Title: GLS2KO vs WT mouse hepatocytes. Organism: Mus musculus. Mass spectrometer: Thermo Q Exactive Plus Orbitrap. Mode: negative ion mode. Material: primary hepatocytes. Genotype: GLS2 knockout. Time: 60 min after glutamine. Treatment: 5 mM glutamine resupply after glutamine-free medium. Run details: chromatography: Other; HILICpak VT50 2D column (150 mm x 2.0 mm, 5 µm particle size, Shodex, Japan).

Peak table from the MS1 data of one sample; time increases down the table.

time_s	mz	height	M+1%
1987	127.0150	5.0e4	-
1987	102.0199	4.4e4	-
1991	119.0352	8.6e4	-
1991	83.0253	8.2e4	-
1991	128.9597	6.8e4	-
1991	103.0403	5.2e4	-
1995	126.7596	1.0e5	-
1995	127.0522	6.3e4	-
1998	102.0562	1.7e5	-
1998	128.9597	7.4e4	-
1998	72.9933	7.1e4	-
1998	116.0356	6.4e4	-
2001	91.0039	2.1e5	-
2002	103.0403	4.8e4	-
2012	127.0513	1.6e5	-
2017	126.7591	1.1e5	-
2019	127.0523	4.5e4	-
2026	126.7589	1.1e5	-
2026	316.9488	1.0e5	-
2026	127.0150	5.1e4	-
2028	76.0124	5.4e4	-
2030	128.9597	7.0e4	-
2031	127.0512	1.2e5	-
2037	127.0520	6.7e4	-
2037	126.7599	6.0e4	-
2040	116.0356	7.0e4	-
2048	180.9735	1.2e5	3
2049	116.0356	6.8e4	8
2049	91.0039	2.2e5	-
2049	89.0246	1.4e5	-
2049	72.9933	7.6e4	-
2049	83.0253	7.1e4	-
2049	172.9108	6.0e4	-
2049	102.0199	4.5e4	-
2049	103.0403	4.5e4	-
2051	126.7590	1.2e5	-
2059	127.0510	8.4e4	-
2064	126.7590	1.3e5	-
2065	127.0511	1.2e5	-
2071	253.8100	4.0e4	-
